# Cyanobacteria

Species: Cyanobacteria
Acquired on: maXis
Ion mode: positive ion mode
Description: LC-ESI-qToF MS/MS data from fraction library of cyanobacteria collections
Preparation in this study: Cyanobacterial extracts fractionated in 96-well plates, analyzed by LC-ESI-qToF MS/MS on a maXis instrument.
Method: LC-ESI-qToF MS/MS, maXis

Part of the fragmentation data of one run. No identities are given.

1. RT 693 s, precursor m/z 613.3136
intense (> 25 %): [108.0815, 109.0879, 122.0973, 122.1264, 149.0475, 193.0843, 217.1037, 226.9504, 228.9618, 267.0039, 287.0042, 301.2473, 310.3176, 355.0737, 481.2661, 565.5814, 610.1884, 610.6574, 610.7287, 611.1802, 611.3413, 611.4164]

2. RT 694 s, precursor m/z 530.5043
moderate (5–25 %): [122.0669, 215.1378, 220.8102, 227.2097, 259.0840, 275.1566, 313.3425, 342.3613, 373.2128, 391.2116, 513.2381, 521.5111, 526.5515, 527.3933]
intense (> 25 %): [226.9515, 362.9217, 465.7916, 527.5572, 528.3207, 528.4214, 528.5001, 528.5504]

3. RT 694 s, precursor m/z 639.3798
intense (> 25 %): [122.0984, 150.1302, 174.9385, 175.0332, 217.1064, 219.0780, 226.9507, 230.1343, 255.2233, 265.9668, 271.1545, 274.1376, 283.2643, 349.2480, 498.8394, 513.2651, 553.2912, 569.3137, 619.5869, 637.3370, 637.3755, 637.4597]

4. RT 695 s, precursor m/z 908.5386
moderate (5–25 %): [158.9925, 494.5689, 498.9109, 498.9505, 566.2444, 566.8889, 582.2811, 609.2489, 625.2535, 626.2754, 627.2641, 634.8796, 704.6108, 770.8434, 877.2231, 903.8648, 905.6479, 906.5747]
intense (> 25 %): [226.9510, 702.8689, 904.5686, 905.5706]

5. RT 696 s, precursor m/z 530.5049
moderate (5–25 %): [158.9630, 171.1246, 249.1779, 254.2889, 275.1788, 322.3550, 352.3699, 362.9230, 365.0083, 399.3641, 432.2106, 459.2774, 466.2034, 510.3512, 513.4935, 527.3098, 528.3887, 528.7955]
intense (> 25 %): [226.9510, 398.3643, 527.5579, 528.5523]

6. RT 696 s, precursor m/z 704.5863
moderate (5–25 %): [130.1610, 173.1608, 200.9533, 229.1567, 247.2438, 299.1672, 349.1280, 424.3664, 439.2067, 441.1373, 495.2404, 517.2924, 560.3853, 641.4720, 700.5107, 702.4124]
intense (> 25 %): [158.9645, 226.9541, 362.9272, 430.9136, 431.9139, 498.8954]

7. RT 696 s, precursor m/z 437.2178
intense (> 25 %): [108.0819, 184.8891, 203.0998, 207.1005, 226.9542, 242.2820, 243.1251, 259.2082, 262.8665, 317.2136, 320.8686, 371.1550, 372.1708, 374.2656, 383.3582, 395.2414, 397.2375, 433.1459, 433.2370, 434.2870, 435.2206, 435.2973]

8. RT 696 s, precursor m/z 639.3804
intense (> 25 %): [122.0929, 155.0651, 158.9682, 183.1401, 189.0872, 251.2710, 252.2655, 262.2540, 265.9621, 270.9735, 283.2668, 312.2893, 315.1474, 362.9190, 422.0006, 522.6188, 537.3173, 551.5652, 569.3143, 636.4312, 637.3785, 637.5349]

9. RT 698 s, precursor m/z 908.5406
moderate (5–25 %): [311.2851, 346.2125, 362.9274, 430.9217, 498.9005, 565.2399, 566.2480, 566.8858, 582.2705, 625.2762, 626.2621, 628.2531, 634.8816, 661.4360, 702.8560, 705.6383, 770.8442, 906.5622]
intense (> 25 %): [158.9655, 226.9512, 904.5573, 905.5700]

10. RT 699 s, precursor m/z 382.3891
intense (> 25 %): [107.9662, 152.1406, 154.1572, 169.9840, 226.9475, 240.1005, 243.9388, 245.1398, 247.9641, 279.1374, 313.3241, 314.9852, 363.2621, 363.3152, 365.2436, 371.7066, 380.2039, 380.3142]

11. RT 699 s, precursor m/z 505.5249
moderate (5–25 %): [158.1578, 167.1553, 214.1258, 228.2301, 248.0205, 301.9097, 340.3643, 367.1195, 368.3958, 441.2923, 459.2137, 461.2925, 464.4646, 503.3352]
intense (> 25 %): [256.2634, 270.3191, 284.2968, 285.2977, 437.2358, 465.3097, 503.2826, 503.4037]

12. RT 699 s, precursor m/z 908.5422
moderate (5–25 %): [158.9658, 227.9552, 294.9402, 349.1617, 362.9208, 430.9141, 439.2466, 452.5133, 498.9010, 538.2610, 566.2672, 566.8870, 581.2706, 582.2801, 627.1956, 634.8884, 770.8331, 906.5771, 906.7629]
intense (> 25 %): [226.9510, 904.5561, 905.5662]

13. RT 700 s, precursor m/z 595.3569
intense (> 25 %): [108.0797, 158.0875, 187.0724, 226.9496, 243.1362, 244.1427, 282.3175, 289.9912, 297.3389, 299.2049, 349.1909, 374.2961, 471.2940, 492.5754, 509.2747, 521.6454, 525.2903, 553.4496, 558.5635, 575.4870, 593.3248, 593.3604]

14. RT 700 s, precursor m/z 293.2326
faint (≤ 5 %): [291.1237]
moderate (5–25 %): [104.9258, 112.1110, 124.1150, 137.1089, 140.1097, 142.1222, 156.9812, 158.1240, 158.8865, 226.9525, 253.1509, 273.2158, 274.2157, 291.1450, 291.1987]
intense (> 25 %): [158.9650, 160.1356]

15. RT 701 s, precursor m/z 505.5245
moderate (5–25 %): [102.1039, 171.0610, 189.1007, 217.1994, 242.3004, 254.2875, 257.2744, 257.2991, 268.3105, 275.2744, 301.0835, 320.8705, 366.9989, 414.4887, 489.1880]
intense (> 25 %): [256.2644, 284.2960, 319.1299, 437.2332, 441.2968, 502.3161, 503.2809]

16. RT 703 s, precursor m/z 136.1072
moderate (5–25 %): [105.0565, 106.0656, 107.0711, 122.0911, 123.0977, 134.0695, 134.0961]
intense (> 25 %): [120.0815, 121.0891]

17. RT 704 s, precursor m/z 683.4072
intense (> 25 %): [132.9910, 223.0682, 226.9512, 243.1158, 265.9595, 284.9380, 284.9984, 297.0853, 301.2840, 355.0705, 371.1017, 447.9133, 499.0868, 598.3444, 599.9711, 664.5908, 679.4662, 680.4711, 681.3466, 681.3837, 681.4417, 681.6506]

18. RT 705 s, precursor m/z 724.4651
moderate (5–25 %): [125.1057, 133.0897, 189.1583, 291.2295, 459.2424, 503.2516, 597.4783, 704.4627]
intense (> 25 %): [119.0887, 122.0973, 226.9513, 306.1873, 321.2236, 371.1542, 420.8896, 447.2598, 658.5532, 685.4412, 686.4384, 721.4781, 722.4833, 722.5968]

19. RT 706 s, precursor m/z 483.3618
faint (≤ 5 %): [175.1091, 185.1760, 241.0602, 242.1581, 256.2663, 278.1077, 332.1777, 437.7713, 442.3033, 444.3234, 480.5105, 480.5472, 481.3627, 481.5112, 481.5560]
moderate (5–25 %): [206.0874, 441.2982]
intense (> 25 %): [205.0847, 481.2610]

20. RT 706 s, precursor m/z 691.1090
intense (> 25 %): [195.1016, 223.0593, 226.0432, 226.9575, 310.2814, 352.9042, 355.0723, 356.0698, 357.0692, 371.1000, 372.1071, 373.0985, 375.1014, 383.2103, 420.8876, 430.9086, 467.3203, 497.2173, 522.2778, 684.6992, 688.4581, 689.5548]

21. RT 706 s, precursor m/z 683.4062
intense (> 25 %): [201.0803, 223.0606, 226.9542, 230.9342, 267.0035, 277.1164, 281.0572, 282.2880, 295.1406, 299.1742, 305.1646, 355.0666, 356.0645, 371.1021, 373.0933, 386.2583, 447.9140, 613.3334, 646.6276, 665.1449, 679.6126, 681.4513]

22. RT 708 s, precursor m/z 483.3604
faint (≤ 5 %): [142.1757, 163.1458, 240.2663, 315.1778, 317.0859, 328.0815, 395.1225, 405.0240]
moderate (5–25 %): [129.9975, 133.0965, 195.1292, 206.0871, 227.1390, 261.1283, 279.2335, 442.2920, 480.3347, 480.5172, 481.3360]
intense (> 25 %): [205.0844, 441.2975, 481.2608]

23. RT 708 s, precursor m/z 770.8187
moderate (5–25 %): [177.1104, 232.1694, 275.0005, 286.3065, 294.9561, 320.8669, 343.2268, 431.9147, 496.8754, 500.8840, 566.8850, 635.4637, 637.1000, 645.5500, 685.4122]
intense (> 25 %): [158.9641, 226.9527, 362.9249, 430.9128, 498.8987, 634.8666, 704.6079]

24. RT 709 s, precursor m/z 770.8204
moderate (5–25 %): [68.0992, 96.9378, 109.1043, 211.1579, 431.9218, 476.9100, 487.2636, 513.3411, 745.4921, 754.5977, 767.4747, 768.4616, 768.5753]
intense (> 25 %): [158.9672, 226.9533, 362.9299, 430.9117, 498.9037, 566.8867, 634.8723, 702.8490, 704.6177]

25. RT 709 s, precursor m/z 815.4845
moderate (5–25 %): [242.9301, 243.9453, 247.1567, 333.3107, 401.9275, 507.7350, 530.8715, 544.3842, 545.1039, 769.6536, 811.6050]
intense (> 25 %): [150.1281, 226.9483, 270.9944, 452.5233, 534.2549, 535.2736, 536.2713, 678.5948, 679.6055, 813.5681, 813.7041]

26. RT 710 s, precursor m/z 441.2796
intense (> 25 %): [165.1656, 225.0946, 226.9612, 242.2541, 299.1622, 307.1713, 315.1029, 371.1628, 371.2325, 393.3270, 394.8833, 399.2599, 433.3716, 438.2416, 438.3896, 438.4726, 438.4955, 438.7813, 439.2267, 439.2552, 439.4758, 439.5068]

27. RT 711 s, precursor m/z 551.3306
moderate (5–25 %): [123.1180, 129.9936, 200.9486, 215.1031, 226.2560, 256.2652, 265.9607, 268.2989, 283.3227, 298.3398, 303.1394, 350.1899, 399.1849, 472.4722, 481.2605, 482.2692, 503.2479, 548.6140, 549.3800, 549.6061]
intense (> 25 %): [508.5458, 509.5475]

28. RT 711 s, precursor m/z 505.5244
intense (> 25 %): [102.0924, 127.0007, 130.1207, 153.0555, 240.2680, 242.2831, 251.1396, 254.2805, 256.2689, 257.2813, 259.2094, 284.2974, 300.9712, 301.1809, 389.1916, 437.2392, 438.2342, 441.2913, 457.2814, 462.2408, 492.2230, 503.2799]

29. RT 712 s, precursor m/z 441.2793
moderate (5–25 %): [164.9684, 191.1066, 226.9524, 275.1002, 302.2178, 333.0965, 346.2496, 362.9251, 371.1651, 372.1638, 399.2527, 437.3560, 438.4302, 439.1541, 439.1955, 439.5044]
intense (> 25 %): [437.2372, 438.2376, 438.4716, 438.4979, 439.2395, 439.4718]

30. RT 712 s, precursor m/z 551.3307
moderate (5–25 %): [129.9842, 139.0006, 226.9546, 254.2844, 265.9584, 282.3118, 298.3568, 299.3640, 380.7533, 415.9170, 465.2545, 482.2785, 492.5308, 504.5881, 509.3414, 531.3255, 534.5822, 547.6015, 549.3387]
intense (> 25 %): [481.2665, 508.5451, 509.5463]

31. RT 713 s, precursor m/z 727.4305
moderate (5–25 %): [143.0837, 207.1723, 265.1492, 265.9598, 296.1707, 311.2954, 317.2246, 347.2126, 363.2584, 524.8391, 525.3020, 664.5630, 687.4463, 723.5754, 724.6001, 724.6772, 725.5306]
intense (> 25 %): [136.1208, 226.9547, 685.4341, 686.4391, 725.4393]

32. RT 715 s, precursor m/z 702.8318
moderate (5–25 %): [129.9912, 158.9647, 189.0878, 197.9753, 204.0856, 281.1363, 312.2341, 317.0871, 328.1945, 362.9237, 498.9024, 545.9413, 566.8846, 567.9108, 569.3145, 637.4590, 639.4065, 700.4150, 700.5172, 700.6783]
intense (> 25 %): [226.9525, 430.9143]

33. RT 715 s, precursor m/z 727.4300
moderate (5–25 %): [119.0878, 129.9912, 137.1351, 158.9662, 165.0939, 200.9511, 214.1206, 219.1635, 226.9486, 252.8875, 311.2939, 323.2068, 420.9049, 642.4320, 655.9169, 657.3616, 669.6653, 686.4412, 687.4351, 723.3917, 725.0106]
intense (> 25 %): [685.4310]

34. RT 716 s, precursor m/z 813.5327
moderate (5–25 %): [149.0640, 226.9480, 362.9198, 401.9328, 430.9099, 498.8999, 536.2720, 537.2023, 537.2664, 543.9332, 619.3322, 685.0848, 745.5617, 748.6443, 809.6014, 810.6730, 811.0140, 811.5766, 811.6917]
intense (> 25 %): [150.1273, 534.2617, 535.2679]

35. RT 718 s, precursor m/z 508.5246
moderate (5–25 %): [107.0827, 117.0690, 121.1053, 129.9904, 165.0647, 175.1007, 243.2113, 254.2715, 298.3458, 305.1915, 433.2815, 438.2444, 469.3256, 487.8238, 489.8166, 506.2319]
intense (> 25 %): [256.2637, 257.2667, 284.2973, 441.2917, 505.5426, 506.5356]

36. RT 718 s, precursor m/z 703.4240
moderate (5–25 %): [215.0899, 247.0899, 265.9597, 339.1870, 371.2606, 411.2818, 419.3061, 432.9171, 482.9012, 566.8903, 571.3196, 663.4550, 692.4611, 699.9318, 700.5320, 701.5526]
intense (> 25 %): [158.9647, 226.9520, 362.9218, 430.9144, 498.8949, 701.3937]

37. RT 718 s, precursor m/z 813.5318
moderate (5–25 %): [226.9501, 239.1511, 265.9626, 334.9641, 461.2269, 475.3275, 492.2107, 507.2791, 534.2588, 537.2625, 538.9129, 611.0148, 674.6031, 678.5889, 809.5517, 811.4731, 811.5739, 811.7383]
intense (> 25 %): [136.1129, 150.1263, 535.2672, 536.2703]

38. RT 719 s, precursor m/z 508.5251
moderate (5–25 %): [155.0722, 186.0918, 226.9469, 231.0848, 368.4099, 371.1548, 406.4139, 441.2977, 441.7759, 442.2965, 461.3814, 464.5403, 489.8079, 500.3666]
intense (> 25 %): [256.2646, 284.2932, 437.2313, 443.2983, 466.4932, 505.3289, 505.5445, 506.5468]

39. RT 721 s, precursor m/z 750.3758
moderate (5–25 %): [135.0085, 135.1125, 158.9632, 226.9502, 227.1428, 231.0881, 277.1856, 407.7834, 470.3441, 535.7635, 654.3098, 683.4262, 693.3411, 694.3409, 712.3796, 713.3934, 746.8438, 747.8506, 748.4691]
intense (> 25 %): [709.3786, 710.3784, 711.3773]

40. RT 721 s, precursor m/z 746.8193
moderate (5–25 %): [158.9743, 177.1103, 226.9474, 227.9532, 244.9089, 257.1171, 265.2167, 291.1103, 337.2371, 363.2140, 370.1616, 405.1679, 430.9090, 436.4604, 441.2706, 693.3423, 711.3792, 711.4205, 743.5468, 744.8307]
intense (> 25 %): [709.3795, 710.3831]

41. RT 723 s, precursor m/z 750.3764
faint (≤ 5 %): [158.9573, 265.9634, 430.9379, 579.2227, 653.3123, 672.1436, 693.3547, 694.3434, 695.3499, 696.3522, 709.5558, 747.4105, 747.5721, 748.8595]
moderate (5–25 %): [226.9515, 712.3875, 713.3937, 746.8474, 747.8448]
intense (> 25 %): [709.3820, 710.3832, 711.3802]

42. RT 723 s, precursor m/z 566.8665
moderate (5–25 %): [215.0939, 227.0100, 254.2843, 265.9706, 282.3200, 322.2379, 323.2030, 330.8489, 333.1547, 357.1639, 397.4249, 431.9105, 509.3415, 510.5582, 520.5842, 530.5292, 564.6124, 565.3403]
intense (> 25 %): [158.9673, 226.9529, 362.9252, 430.9128]

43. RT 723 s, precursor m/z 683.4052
intense (> 25 %): [147.0679, 164.1440, 226.9504, 226.9757, 238.1380, 265.9634, 311.3098, 371.1726, 429.0891, 430.0797, 430.9063, 447.8987, 495.2638, 496.2705, 613.3502, 614.3373, 641.7205, 680.5828, 681.3608, 681.3962, 681.5500, 681.5856]

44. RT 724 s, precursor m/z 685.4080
faint (≤ 5 %): [223.0744, 265.9610, 385.1953, 431.3340, 514.3458, 681.4631, 682.6198, 683.6215]
moderate (5–25 %): [207.0403, 215.0875, 221.0857, 226.9554, 341.0196, 371.1694, 429.0868, 430.9075, 447.8966, 614.3536, 619.5366, 664.4648, 682.4161]
intense (> 25 %): [683.4325]

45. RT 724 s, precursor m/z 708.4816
moderate (5–25 %): [226.9525, 265.9659, 362.9356, 369.3470, 383.1482, 442.2663, 495.0056, 497.2684, 497.3058, 607.3895, 607.4850, 609.3923, 664.4618, 665.4686, 706.1332, 706.6592]
intense (> 25 %): [439.2025, 495.2638, 496.2693, 551.3292, 552.3299, 663.4536]

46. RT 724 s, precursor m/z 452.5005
intense (> 25 %): [120.9852, 139.0073, 149.0298, 167.0085, 175.0168, 179.0301, 215.2539, 242.2881, 244.2805, 258.1137, 269.8675, 294.2251, 303.1483, 378.6781, 382.3148, 384.2196, 385.1640, 385.2421, 433.2245, 449.2649, 449.3703, 450.2650]

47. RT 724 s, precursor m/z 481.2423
moderate (5–25 %): [107.9683, 129.0533, 155.1419, 158.9673, 206.1537, 228.2719, 265.9659, 267.2557, 270.9898, 321.1308, 337.9759, 355.1841, 393.2146, 400.3207, 437.3799, 441.3651, 479.2784, 479.3386]
intense (> 25 %): [413.2651, 441.2976, 442.2999, 478.5107]

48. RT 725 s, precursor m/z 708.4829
faint (≤ 5 %): [129.9904, 301.9777, 406.2172, 644.9874, 666.4595]
moderate (5–25 %): [226.9494, 265.9587, 383.1421, 440.2037, 497.2668, 553.3351, 607.3884, 608.3920, 645.5313, 664.4525, 665.4528]
intense (> 25 %): [439.2030, 495.2647, 496.2662, 551.3265, 552.3281, 663.4500]

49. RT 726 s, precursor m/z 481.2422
moderate (5–25 %): [165.0903, 177.1100, 236.9867, 243.9329, 257.0943, 271.1595, 272.0875, 284.1752, 339.1355, 357.1132, 395.1413, 438.2155, 439.3784, 478.1736, 478.4974, 479.2368, 479.4051]
intense (> 25 %): [226.9595, 441.2977, 442.2983, 478.5323, 479.2664]

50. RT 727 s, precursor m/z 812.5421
faint (≤ 5 %): [148.1118, 158.9653, 226.9509, 270.9744, 498.8978, 534.2586, 809.7217]
moderate (5–25 %): [135.1085, 151.1301, 535.2740, 536.2766]
intense (> 25 %): [150.1286]

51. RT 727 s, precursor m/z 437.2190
intense (> 25 %): [129.0035, 144.0991, 145.9633, 149.1003, 173.0822, 184.8944, 286.3064, 287.1083, 300.9744, 301.1760, 303.1413, 318.1745, 336.2953, 357.2193, 371.1770, 379.2319, 382.3341, 430.8298, 434.2858, 434.4387, 435.2228, 435.2802]

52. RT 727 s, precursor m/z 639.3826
intense (> 25 %): [165.0178, 184.8890, 217.1877, 226.9520, 227.9503, 232.9734, 283.2590, 294.9388, 311.2949, 364.9663, 393.3842, 431.9126, 555.2299, 557.3276, 569.3087, 570.3426, 572.3221, 575.4680, 582.2850, 601.4044, 620.7088, 637.4136]

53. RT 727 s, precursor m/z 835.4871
moderate (5–25 %): [144.1397, 158.9657, 174.0805, 175.0800, 177.1369, 205.1578, 291.2157, 294.9363, 312.1977, 364.9488, 430.9174, 493.7491, 498.9121, 556.2853, 566.8889, 609.3646, 634.8769, 639.4222, 665.5602, 702.8571]
intense (> 25 %): [173.0792, 226.9505]

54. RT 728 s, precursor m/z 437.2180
intense (> 25 %): [149.0265, 165.0093, 182.8982, 232.9836, 271.9182, 287.2169, 312.8845, 330.9936, 371.1779, 373.1548, 379.1826, 391.1783, 395.2382, 398.1907, 399.2157, 419.7115, 434.1951, 434.2943, 435.1989, 435.2936]

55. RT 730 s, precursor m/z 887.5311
moderate (5–25 %): [158.9671, 226.9595, 227.0862, 227.1548, 229.1466, 485.2528, 515.2518, 531.2444, 532.2399, 536.2433, 548.2429, 550.2534, 551.2635, 559.2357, 593.2614, 608.2634, 610.2742, 870.5433]
intense (> 25 %): [549.2529, 591.2585, 592.2617, 609.2678]

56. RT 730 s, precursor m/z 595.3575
intense (> 25 %): [158.9682, 230.1159, 236.0668, 261.0443, 268.3004, 271.1837, 278.2841, 293.2130, 318.1434, 362.9231, 365.2296, 420.9149, 427.2701, 456.3152, 464.5253, 525.2923, 531.1833, 548.2675, 551.3561, 562.3617, 592.5920, 592.8681]

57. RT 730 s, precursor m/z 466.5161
intense (> 25 %): [129.9901, 141.1695, 155.0679, 155.1397, 158.9633, 189.0219, 226.9508, 229.0909, 230.9225, 242.2917, 242.9364, 243.9453, 253.1073, 257.2679, 265.9564, 385.1827, 429.2960, 449.3924, 463.2821, 463.7809, 464.2935, 464.3149]

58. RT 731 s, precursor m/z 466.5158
intense (> 25 %): [149.0237, 150.1276, 158.9672, 170.1217, 195.0963, 226.9539, 242.2851, 243.2930, 265.9620, 270.3193, 275.1647, 300.9669, 319.1413, 351.3590, 368.1479, 403.3248, 419.2305, 424.3629, 463.7870, 464.2778, 464.3038, 464.5158]

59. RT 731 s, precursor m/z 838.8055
moderate (5–25 %): [174.0817, 174.1339, 227.9667, 270.1950, 327.1135, 341.2325, 362.9307, 430.9067, 438.2175, 566.8904, 585.4420, 634.8720, 685.4396, 702.8621, 704.6196, 770.8611, 771.4830, 772.4872, 835.5768]
intense (> 25 %): [158.9672, 173.0786, 226.9511]

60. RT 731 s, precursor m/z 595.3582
intense (> 25 %): [123.0867, 191.9409, 226.9550, 260.0935, 268.2998, 282.3214, 311.2604, 315.1302, 320.8675, 326.9156, 428.9330, 460.2124, 468.1816, 509.2738, 525.2907, 526.2964, 527.2832, 549.5259, 592.5287, 592.5627, 592.8630, 593.4902]

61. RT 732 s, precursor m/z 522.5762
intense (> 25 %): [123.0980, 149.0402, 184.8898, 185.8922, 198.2247, 216.9161, 221.0825, 226.2482, 241.2775, 268.3040, 270.2186, 270.3202, 271.3284, 296.2024, 320.8670, 423.2949, 468.2516, 477.3674, 500.9798, 516.0507, 519.5627, 520.5605]

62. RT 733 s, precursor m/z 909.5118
moderate (5–25 %): [158.9640, 245.1019, 362.9281, 494.5650, 556.2427, 581.2147, 582.2184, 586.2458, 588.2696, 614.2560, 634.8655, 635.8981, 702.8655, 770.8506]
intense (> 25 %): [226.9531, 537.2273, 538.2346, 555.2361, 587.2645, 613.2421, 631.2531, 632.2566]

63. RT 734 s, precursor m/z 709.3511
moderate (5–25 %): [167.0684, 226.9495, 227.9513, 243.9364, 255.0646, 304.9850, 369.2402, 401.9523, 440.2099, 497.2710, 566.9016, 608.3946, 664.4584, 707.4770]
intense (> 25 %): [439.2069, 495.2664, 496.2621, 551.3310, 552.3334, 607.3936, 663.4523, 665.4534]
